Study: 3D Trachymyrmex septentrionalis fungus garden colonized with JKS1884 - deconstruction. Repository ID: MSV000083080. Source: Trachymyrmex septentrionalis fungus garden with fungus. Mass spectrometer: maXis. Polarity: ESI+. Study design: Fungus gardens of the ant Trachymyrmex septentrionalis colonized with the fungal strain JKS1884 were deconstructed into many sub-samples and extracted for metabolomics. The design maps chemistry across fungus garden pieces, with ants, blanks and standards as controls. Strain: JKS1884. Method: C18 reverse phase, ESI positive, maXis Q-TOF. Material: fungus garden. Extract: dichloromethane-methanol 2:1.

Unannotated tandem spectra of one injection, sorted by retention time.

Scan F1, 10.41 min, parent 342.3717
342.3748 [0.14],
340.3934 [0.40],
310.3466 [0.13],
282.3157 [0.18],
273.2965 [0.10],
272.2957 [0.39],
257.2950 [0.06],
256.3014 [0.15],
255.2868 [0.33],
254.2848 [1.00],
240.2709 [0.05],
226.2477 [0.06],
226.2119 [0.05],
100.1127 [0.05]

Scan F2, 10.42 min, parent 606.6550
606.6534 [1.00],
604.6700 [0.05],
604.4553 [0.03],
603.4592 [0.03],
591.6810 [0.02],
590.6599 [0.02],
468.4134 [0.02],
370.3731 [0.02],
356.3857 [0.04],
352.3951 [0.09],
352.3477 [0.02],
348.3211 [0.02],
340.3918 [0.03],
328.3530 [0.03],
327.2328 [0.02],
324.3378 [0.02],
323.3339 [0.07],
309.3235 [0.02],
298.3109 [0.04],
297.3337 [0.02],
296.3309 [0.07],
284.3307 [0.03],
270.3174 [0.02],
267.2714 [0.11],
244.2563 [0.01],
177.0921 [0.02],
135.9717 [0.01],
97.1048 [0.02]

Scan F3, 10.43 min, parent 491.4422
491.4424 [1.00],
489.3538 [0.13],
379.8054 [0.11],
284.2875 [0.12],
133.9765 [0.09],
131.0890 [0.09],
125.0994 [0.10],
97.1009 [0.10],
95.0893 [0.15]

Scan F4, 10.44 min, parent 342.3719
342.3740 [0.11],
340.3929 [0.18],
311.3518 [0.04],
310.3462 [0.11],
283.3180 [0.04],
282.3186 [0.16],
273.3015 [0.09],
272.2936 [0.70],
256.2957 [0.08],
255.2861 [0.16],
254.2836 [1.00],
240.2650 [0.05],
184.2044 [0.07],
100.1139 [0.05]

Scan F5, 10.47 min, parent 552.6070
552.6058 [0.83],
550.6237 [1.00],
534.6002 [0.07],
357.3892 [0.14],
356.3890 [0.56],
338.3770 [0.10],
300.3278 [0.13],
297.3327 [0.09],
296.3300 [0.51],
284.3320 [0.12],
282.3164 [0.07],
268.2684 [0.06],
267.2664 [0.26]

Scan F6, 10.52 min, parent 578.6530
576.6408 [0.79],
575.4075 [0.15],
562.6141 [0.18],
548.5735 [0.14],
384.4241 [0.15],
342.3751 [0.24],
328.3500 [0.17],
326.3799 [0.28],
324.3588 [0.58],
323.3274 [0.15],
322.3719 [0.14],
300.3254 [1.00],
300.2860 [0.14],
298.3389 [0.13],
298.3089 [0.14],
296.3349 [0.27],
296.3073 [0.18],
295.3011 [0.23],
284.3303 [0.33],
282.3081 [0.31],
270.3161 [0.34],
268.2964 [0.27],
267.2657 [0.44],
264.2355 [0.15],
254.2561 [0.26],
239.2433 [0.23],
112.1158 [0.13],
111.1206 [0.16]

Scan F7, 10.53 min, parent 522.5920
522.5935 [1.00],
520.5826 [0.06],
506.5732 [0.03],
371.3766 [0.02],
370.3662 [0.03],
367.7666 [0.01],
356.3910 [0.03],
353.3392 [0.02],
352.3571 [0.03],
329.3607 [0.03],
328.3546 [0.06],
301.1809 [0.01],
296.3272 [0.03],
284.3278 [0.07],
282.3134 [0.02],
272.2826 [0.01],
271.3135 [0.01],
270.3150 [0.06],
268.2997 [0.05],
268.2687 [0.02],
267.2718 [0.06],
257.3054 [0.01],
256.2950 [0.02],
242.2885 [0.02],
239.2366 [0.05],
170.1120 [0.02],
122.0270 [0.01],
95.0871 [0.02]

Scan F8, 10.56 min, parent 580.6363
580.6318 [0.69],
578.6461 [1.00],
577.6414 [0.09],
562.6016 [0.04],
415.2645 [0.04],
352.4009 [0.06],
342.3781 [0.04],
328.3569 [0.04],
326.3753 [0.07],
324.3650 [0.13],
301.3287 [0.12],
300.3274 [0.19],
297.3267 [0.05],
296.2965 [0.06],
295.2927 [0.08],
282.3083 [0.05],
282.2746 [0.07],
281.2996 [0.04],
270.3109 [0.08],
268.3043 [0.04],
239.2333 [0.05],
177.0537 [0.06],
111.1157 [0.05]

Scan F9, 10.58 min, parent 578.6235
578.6206 [1.00],
576.6393 [0.06],
576.5860 [0.03],
575.6359 [0.03],
575.3423 [0.04],
562.6259 [0.08],
382.3837 [0.03],
352.3969 [0.04],
346.0688 [0.03],
326.3796 [0.08],
325.3669 [0.04],
324.3623 [0.06],
323.3342 [0.04],
312.3578 [0.03],
310.3459 [0.03],
300.3236 [0.14],
299.2997 [0.04],
296.3283 [0.10],
284.3276 [0.07],
283.3164 [0.03],
282.3086 [0.03],
270.3181 [0.07],
268.2960 [0.04],
267.2654 [0.06],
240.2402 [0.04],
239.2358 [0.04],
177.0536 [0.09],
116.1057 [0.03]

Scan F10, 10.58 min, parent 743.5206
743.5217 [0.18],
740.6985 [0.05],
617.4170 [0.19],
599.4236 [0.05],
576.3928 [0.05],
575.4103 [0.08],
547.3859 [0.06],
533.3517 [0.06],
506.3170 [0.04],
505.3286 [0.11],
500.4074 [0.04],
492.3192 [0.14],
477.3051 [0.07],
451.3122 [0.05],
434.3062 [0.18],
433.3074 [1.00],
393.3137 [0.06],
378.3196 [0.15],
377.3146 [0.13],
355.4292 [0.05],
334.2097 [0.05],
333.1981 [0.27],
263.1613 [0.04],
207.0836 [0.08],
177.0826 [0.05],
155.0876 [0.06],
147.0778 [0.04],
108.0923 [0.04]

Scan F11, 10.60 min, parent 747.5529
747.5558 [0.23],
619.4236 [0.09],
618.4216 [0.30],
617.4150 [0.71],
599.4118 [0.05],
505.3269 [0.07],
492.3181 [0.06],
435.3084 [0.05],
434.3112 [0.40],
433.3055 [1.00],
207.0995 [0.09]

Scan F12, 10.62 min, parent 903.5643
903.5646 [0.68],
887.5614 [0.13],
886.5556 [0.18],
885.5527 [0.09],
703.3463 [0.05],
636.2889 [0.06],
635.2855 [0.12],
608.2924 [0.07],
607.2835 [0.33],
606.2821 [0.72],
593.2743 [0.14],
575.2676 [0.14],
549.2841 [0.06],
548.2782 [0.19],
547.2702 [0.08],
533.2559 [0.06],
522.2569 [0.06],
521.2481 [0.32],
520.2463 [1.00],
519.2374 [0.24],
515.2421 [0.08],
506.2279 [0.05],
505.2221 [0.09],
493.2574 [0.08],
492.2503 [0.23],
461.2296 [0.06],
460.2241 [0.21],
459.2168 [0.05]

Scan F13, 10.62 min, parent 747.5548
747.5624 [0.21],
745.5957 [0.05],
729.5334 [0.06],
619.4282 [0.05],
618.4193 [0.35],
617.4144 [0.69],
599.3984 [0.05],
574.3599 [0.04],
451.3168 [0.05],
437.1951 [0.04],
434.3064 [0.34],
434.2720 [0.07],
433.3077 [1.00],
319.2225 [0.05],
317.1776 [0.06],
307.1747 [0.05],
261.1077 [0.04],
207.0993 [0.15]

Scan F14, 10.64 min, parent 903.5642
903.5643 [0.78],
887.5685 [0.09],
886.5570 [0.12],
885.5492 [0.08],
636.2918 [0.07],
635.2842 [0.17],
608.2864 [0.05],
607.2842 [0.30],
606.2839 [0.72],
594.2766 [0.07],
593.2781 [0.16],
576.2625 [0.06],
575.2655 [0.14],
549.2799 [0.04],
548.2789 [0.18],
547.2695 [0.05],
533.2651 [0.07],
521.2473 [0.31],
520.2469 [1.00],
519.2363 [0.25],
515.2509 [0.06],
506.2198 [0.07],
505.2284 [0.07],
493.2535 [0.07],
492.2544 [0.19],
461.2292 [0.08],
460.2230 [0.25]

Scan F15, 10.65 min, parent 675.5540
675.5527 [1.00],
673.5087 [0.01],
632.7354 [0.01],
615.5078 [0.01],
586.5953 [0.01],
543.4758 [0.01],
421.3452 [0.02],
357.3877 [0.02],
356.3854 [0.04],
336.2864 [0.01],
335.1794 [0.01],
320.2146 [0.01],
313.2030 [0.01],
304.1483 [0.01],
272.2937 [0.02],
237.1637 [0.01],
151.1550 [0.01],
135.1012 [0.01],
115.0714 [0.01]

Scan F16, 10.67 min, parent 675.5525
675.5549 [1.00],
673.6107 [0.06],
661.6628 [0.04],
627.2747 [0.05],
576.6110 [0.05],
519.3482 [0.04],
506.3432 [0.04],
384.2983 [0.04],
377.3755 [0.04],
360.2960 [0.04],
356.3877 [0.16],
353.1243 [0.05],
352.3984 [0.06],
313.1898 [0.04],
300.3304 [0.04],
275.1589 [0.05],
272.2932 [0.06],
203.0664 [0.04],
199.1504 [0.06],
183.1003 [0.04],
149.1331 [0.07],
136.0350 [0.05]

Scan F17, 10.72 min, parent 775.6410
775.6386 [1.00],
773.5847 [0.03],
755.5714 [0.03],
754.6509 [0.03],
738.6370 [0.04],
702.3770 [0.03],
685.5036 [0.06],
647.5461 [0.03],
577.4318 [0.03],
505.3622 [0.04],
459.3524 [0.04],
451.3491 [0.05],
394.2387 [0.04],
380.1979 [0.03],
353.2455 [0.03],
307.2412 [0.04],
265.1628 [0.05],
221.2281 [0.04],
179.1074 [0.05],
149.1264 [0.04],
126.1019 [0.03],
95.0901 [0.04]

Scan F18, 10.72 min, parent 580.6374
580.6373 [0.59],
578.6482 [1.00],
578.5514 [0.05],
577.6425 [0.08],
563.6277 [0.06],
562.6527 [0.06],
562.6216 [0.04],
356.3737 [0.04],
352.3953 [0.05],
324.3663 [0.05],
301.3276 [0.05],
300.3233 [0.19],
296.3327 [0.05],
296.3074 [0.05],
295.2966 [0.06],
284.3310 [0.04],
283.3254 [0.05],
267.2682 [0.13],
254.2890 [0.05],
239.2325 [0.05]

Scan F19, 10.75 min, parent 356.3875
354.4086 [1.00],
286.3128 [0.04],
268.3053 [0.05],
254.2860 [0.05],
226.2485 [0.08],
224.1411 [0.04]

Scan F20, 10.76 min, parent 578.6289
578.6298 [1.00],
576.6434 [0.28],
575.5246 [0.03],
562.6250 [0.05],
562.5823 [0.04],
546.5663 [0.03],
544.4484 [0.03],
404.2602 [0.03],
352.4052 [0.08],
339.3830 [0.03],
326.3770 [0.10],
324.3626 [0.05],
323.3300 [0.04],
301.3270 [0.04],
300.3257 [0.06],
299.3098 [0.05],
296.3146 [0.08],
295.3085 [0.07],
284.3331 [0.06],
282.3180 [0.07],
270.3101 [0.14],
267.2669 [0.05],
256.3015 [0.03],
239.2373 [0.06],
204.0889 [0.03],
185.1336 [0.03],
169.1707 [0.04],
123.0472 [0.03]

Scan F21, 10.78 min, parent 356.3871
356.3880 [0.13],
354.4058 [1.00],
338.3708 [0.07],
310.3405 [0.13],
226.2424 [0.05],
160.1733 [0.04]

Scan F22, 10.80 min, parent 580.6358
580.6358 [0.70],
578.6335 [1.00],
577.6370 [0.06],
562.6277 [0.05],
394.4303 [0.05],
357.3869 [0.04],
352.3913 [0.09],
338.3745 [0.05],
324.3611 [0.10],
323.3318 [0.06],
300.3235 [0.17],
296.3296 [0.16],
284.3242 [0.08],
282.3118 [0.05],
270.3144 [0.08],
269.3051 [0.05],
268.2945 [0.09],
267.2644 [0.08],
255.2841 [0.04],
254.2803 [0.07]

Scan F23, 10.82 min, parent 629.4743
629.4793 [0.34],
517.4178 [0.05],
495.4324 [0.05],
495.3733 [0.04],
407.3126 [0.04],
380.2820 [0.17],
379.2817 [1.00],
211.2082 [0.05],
193.1917 [0.05],
157.1730 [0.05],
95.0858 [0.08],
95.0508 [0.23]

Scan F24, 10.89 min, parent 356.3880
354.4084 [0.39],
310.3454 [0.09],
301.3266 [0.16],
300.3260 [1.00],
282.3166 [0.09]

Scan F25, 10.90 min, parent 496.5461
494.5628 [0.80],
302.3307 [0.06],
301.3299 [0.12],
300.3237 [1.00],
284.3315 [0.06],
282.3154 [0.11]

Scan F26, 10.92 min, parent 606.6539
606.6568 [1.00],
604.6924 [0.02],
604.6479 [0.05],
604.3589 [0.02],
590.6558 [0.05],
549.3932 [0.02],
538.5547 [0.01],
463.3177 [0.02],
453.4973 [0.01],
371.3549 [0.01],
370.3855 [0.01],
352.3886 [0.04],
340.3930 [0.03],
338.3839 [0.03],
328.3587 [0.03],
324.3484 [0.02],
323.3298 [0.07],
296.3330 [0.05],
284.3320 [0.02],
284.3039 [0.01],
282.3137 [0.03],
273.3089 [0.01],
267.2685 [0.08],
253.0679 [0.02],
215.0215 [0.02],
209.0828 [0.02],
167.0356 [0.02],
155.0404 [0.01]

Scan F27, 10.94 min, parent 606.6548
606.6539 [1.00],
604.6832 [0.04],
604.6349 [0.04],
547.4052 [0.01],
463.3172 [0.02],
356.3908 [0.03],
352.3878 [0.06],
352.3491 [0.02],
341.3893 [0.01],
340.3981 [0.02],
338.3635 [0.01],
328.3623 [0.03],
327.1415 [0.01],
323.3302 [0.06],
300.3251 [0.01],
298.3357 [0.02],
297.3325 [0.03],
296.3339 [0.03],
296.2655 [0.01],
285.1120 [0.01],
284.3305 [0.02],
283.3143 [0.01],
282.3198 [0.03],
267.2695 [0.08],
263.1524 [0.01],
209.0840 [0.01],
175.1097 [0.01],
101.0555 [0.02]

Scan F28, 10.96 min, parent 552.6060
552.6061 [0.90],
550.5977 [0.84],
534.5882 [0.09],
358.3918 [0.04],
357.3939 [0.31],
356.3887 [1.00],
338.3735 [0.05],
300.3282 [0.10],
298.3138 [0.05],
297.3264 [0.06],
296.3293 [0.51],
284.3306 [0.12],
282.3151 [0.08],
268.2711 [0.09],
267.2677 [0.32]

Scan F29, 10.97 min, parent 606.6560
606.6565 [1.00],
604.6456 [0.05],
604.4185 [0.01],
591.6234 [0.01],
590.6505 [0.03],
576.6455 [0.01],
370.3868 [0.01],
356.3892 [0.02],
353.3948 [0.01],
352.3956 [0.05],
352.3582 [0.01],
340.3927 [0.01],
338.3785 [0.03],
328.3629 [0.01],
326.3335 [0.01],
323.3299 [0.06],
300.3252 [0.03],
298.3485 [0.01],
298.3013 [0.02],
296.3295 [0.05],
284.3351 [0.03],
282.3168 [0.02],
268.2972 [0.02],
268.2694 [0.02],
267.2654 [0.05],
241.0607 [0.01],
199.0060 [0.01],
137.9734 [0.01]

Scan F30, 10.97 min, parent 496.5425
494.5633 [0.51],
301.3287 [0.18],
300.3254 [1.00],
282.3123 [0.05]

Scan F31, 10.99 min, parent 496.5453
494.5650 [0.74],
301.3305 [0.24],
300.3266 [1.00],
282.3144 [0.07]

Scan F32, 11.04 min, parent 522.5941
522.5922 [1.00],
520.5777 [0.06],
519.2895 [0.01],
371.3781 [0.01],
370.3813 [0.02],
356.3854 [0.05],
352.3539 [0.03],
340.3827 [0.02],
339.3690 [0.02],
338.3735 [0.01],
328.3558 [0.03],
323.3340 [0.03],
310.3495 [0.01],
285.3348 [0.01],
284.3357 [0.03],
282.3092 [0.04],
277.0116 [0.01],
271.3161 [0.02],
270.3140 [0.05],
268.3063 [0.04],
267.2693 [0.05],
249.0990 [0.01],
241.0688 [0.01],
239.2334 [0.02],
211.2075 [0.01],
207.0581 [0.01],
152.9890 [0.01],
123.0421 [0.02]

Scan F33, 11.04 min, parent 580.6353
580.6368 [0.57],
578.6483 [1.00],
578.5260 [0.05],
563.5919 [0.05],
562.6442 [0.06],
352.3907 [0.06],
340.3969 [0.04],
326.3390 [0.06],
324.3640 [0.08],
323.3265 [0.05],
300.3222 [0.18],
296.3241 [0.13],
295.2996 [0.06],
284.3314 [0.08],
282.2896 [0.05],
267.2632 [0.05]

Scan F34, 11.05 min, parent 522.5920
522.5928 [1.00],
520.5760 [0.06],
506.5629 [0.03],
370.3731 [0.02],
363.2860 [0.01],
356.3927 [0.03],
352.3757 [0.01],
335.1835 [0.01],
328.3535 [0.01],
326.3787 [0.01],
323.3336 [0.04],
296.3349 [0.03],
284.3357 [0.02],
282.3138 [0.02],
271.3207 [0.01],
270.3167 [0.09],
270.2673 [0.01],
268.2953 [0.02],
267.2640 [0.03],
254.2917 [0.01],
239.2357 [0.04],
223.0935 [0.01],
221.1120 [0.01],
203.0171 [0.01],
191.0197 [0.01],
175.1061 [0.01],
111.1162 [0.01],
95.0838 [0.01]

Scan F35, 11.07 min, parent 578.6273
578.6264 [1.00],
576.6437 [0.26],
562.6353 [0.05],
492.5464 [0.04],
384.4248 [0.07],
382.3927 [0.03],
352.3907 [0.05],
338.3689 [0.05],
337.1811 [0.04],
326.3756 [0.05],
325.3576 [0.04],
312.3622 [0.03],
309.1176 [0.04],
300.3258 [0.29],
296.3294 [0.10],
296.2972 [0.04],
295.2939 [0.07],
284.3330 [0.07],
283.3106 [0.04],
282.3109 [0.05],
270.3136 [0.15],
268.3044 [0.05],
267.2613 [0.05],
257.2695 [0.03],
254.2880 [0.04],
239.2263 [0.06],
190.1378 [0.04],
98.1037 [0.03]

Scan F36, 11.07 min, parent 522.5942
522.5944 [1.00],
520.5762 [0.07],
519.7566 [0.01],
507.5678 [0.02],
506.5627 [0.01],
371.3598 [0.01],
370.3612 [0.01],
356.3847 [0.02],
338.3762 [0.01],
329.3477 [0.01],
328.3453 [0.01],
323.3282 [0.07],
310.2842 [0.01],
296.3295 [0.04],
286.3080 [0.02],
284.3284 [0.03],
282.3180 [0.02],
270.3155 [0.07],
270.2780 [0.01],
269.3059 [0.02],
268.2914 [0.02],
267.2703 [0.02],
256.2947 [0.01],
239.2343 [0.06],
196.0754 [0.01],
174.9912 [0.01],
137.0936 [0.01],
111.1169 [0.02]

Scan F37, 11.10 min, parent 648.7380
648.7357 [1.00],
646.7345 [0.07],
646.6617 [0.03],
645.5582 [0.03],
562.6299 [0.03],
340.3893 [0.07],
328.3602 [0.06],
321.1367 [0.03],
296.3322 [0.02],
282.3155 [0.06],
193.0876 [0.02]

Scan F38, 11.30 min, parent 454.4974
452.5204 [1.00],
452.4494 [0.06],
439.2381 [0.06],
410.4826 [0.07],
352.3987 [0.06],
341.3426 [0.06],
338.3687 [0.09],
301.3327 [0.06],
300.3265 [0.34],
284.3330 [0.34],
282.3168 [0.27],
264.2779 [0.06],
254.2679 [0.08],
156.1900 [0.06],
144.1726 [0.06],
133.9707 [0.07]

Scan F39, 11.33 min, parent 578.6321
576.6419 [1.00],
562.6172 [0.15],
426.4602 [0.19],
425.4508 [0.14],
406.2217 [0.10],
384.4117 [0.13],
356.3838 [0.12],
352.3931 [0.13],
352.3637 [0.11],
338.3812 [0.11],
326.3712 [0.09],
324.3596 [0.32],
323.3317 [0.29],
301.3224 [0.23],
300.3238 [0.68],
297.3270 [0.14],
296.3311 [0.25],
295.2996 [0.16],
293.2649 [0.10],
284.3314 [0.09],
271.3203 [0.09],
270.3184 [0.09],
268.2698 [0.13],
267.2683 [0.28],
267.1266 [0.11],
254.2875 [0.11],
239.2408 [0.20],
212.2365 [0.09]

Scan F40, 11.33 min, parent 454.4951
452.7109 [0.05],
452.6797 [0.04],
452.5180 [1.00],
451.5022 [0.04],
390.1659 [0.05],
371.4115 [0.05],
356.3848 [0.07],
341.3970 [0.06],
338.3876 [0.07],
312.3623 [0.04],
311.3447 [0.06],
301.3297 [0.10],
300.3232 [0.23],
284.3312 [0.16],
282.3130 [0.13],
238.2482 [0.05],
206.0516 [0.04],
201.2358 [0.08],
197.0641 [0.05],
170.1949 [0.05]

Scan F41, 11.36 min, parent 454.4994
454.5012 [0.07],
452.5198 [1.00],
390.4122 [0.06],
355.8189 [0.05],
338.3871 [0.10],
300.3260 [0.14],
285.3358 [0.09],
284.3309 [0.30],
282.3060 [0.19],
258.2816 [0.08],
201.2423 [0.06],
200.2426 [0.07],
143.1750 [0.08],
123.0431 [0.10]

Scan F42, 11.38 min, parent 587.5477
587.5461 [1.00],
585.6351 [0.04],
584.6091 [0.02],
435.3047 [0.02],
154.0608 [0.02],
117.9602 [0.02],
97.1069 [0.03]

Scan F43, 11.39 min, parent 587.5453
587.5450 [1.00],
585.4819 [0.01],
572.5970 [0.01],
424.1865 [0.01],
340.4026 [0.03],
338.3737 [0.01],
284.3302 [0.01],
282.3156 [0.01],
272.2054 [0.01],
270.3214 [0.01],
254.2755 [0.01],
137.0674 [0.01]

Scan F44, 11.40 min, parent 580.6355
580.6356 [0.67],
578.6505 [1.00],
577.6428 [0.04],
562.6249 [0.04],
492.5558 [0.04],
426.4604 [0.08],
324.3496 [0.09],
323.3301 [0.08],
301.3301 [0.10],
300.3188 [0.36],
296.3357 [0.04],
295.3027 [0.08],
284.3310 [0.11],
282.3027 [0.05],
268.2908 [0.04],
267.2621 [0.09],
240.2450 [0.06],
239.2235 [0.05],
221.0754 [0.04],
97.1013 [0.05]

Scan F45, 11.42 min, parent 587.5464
587.5465 [1.00],
585.4894 [0.01],
584.2687 [0.01],
438.9782 [0.01],
422.9656 [0.01],
340.3982 [0.01],
327.3418 [0.01],
284.3302 [0.02],
189.9209 [0.01]

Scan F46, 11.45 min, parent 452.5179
452.5171 [1.00],
450.5026 [0.05],
417.2244 [0.04],
366.4073 [0.04],
338.3808 [0.07],
300.3263 [0.13],
298.3041 [0.05],
284.3272 [0.06],
282.3206 [0.04],
258.2773 [0.05],
257.3078 [0.04],
254.2885 [0.09],
251.1959 [0.04],
124.0497 [0.04]

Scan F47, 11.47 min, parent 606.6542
606.6532 [1.00],
604.6695 [0.03],
604.6244 [0.02],
590.6559 [0.03],
401.0179 [0.01],
368.3904 [0.01],
356.3907 [0.02],
354.4001 [0.02],
354.3692 [0.01],
352.3930 [0.02],
340.4005 [0.01],
328.3659 [0.03],
327.3387 [0.01],
326.3724 [0.01],
324.3344 [0.01],
323.3344 [0.05],
310.3039 [0.02],
298.3111 [0.01],
297.3588 [0.01],
297.3298 [0.02],
296.3291 [0.09],
284.3319 [0.03],
284.2788 [0.01],
282.3058 [0.02],
280.2754 [0.01],
267.2648 [0.07],
137.1350 [0.02],
111.1118 [0.02]

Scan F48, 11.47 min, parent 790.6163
724.6238 [0.14],
723.6272 [0.49],
722.6257 [1.00],
421.2739 [0.04],
420.2684 [0.34],
402.2457 [0.04],
184.0751 [0.05]

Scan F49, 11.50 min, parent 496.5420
494.5636 [0.23],
301.3279 [0.19],
300.3257 [1.00]

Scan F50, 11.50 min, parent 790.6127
724.6335 [0.15],
723.6235 [0.39],
723.5620 [0.04],
722.6235 [1.00],
722.5328 [0.05],
421.2729 [0.04],
420.2733 [0.21]

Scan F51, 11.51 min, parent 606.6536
606.6550 [1.00],
604.6356 [0.04],
591.6621 [0.01],
356.3834 [0.01],
354.3709 [0.03],
352.3956 [0.05],
352.3371 [0.01],
340.3822 [0.01],
338.3681 [0.02],
328.3551 [0.02],
326.3803 [0.01],
324.3575 [0.02],
324.3341 [0.01],
323.3312 [0.05],
310.3389 [0.01],
301.3285 [0.02],
300.3221 [0.02],
298.3477 [0.02],
296.3304 [0.06],
296.2855 [0.01],
285.3360 [0.02],
284.3303 [0.03],
282.3155 [0.02],
282.2870 [0.01],
267.2680 [0.04],
226.2537 [0.01],
111.1192 [0.01],
105.0741 [0.01]
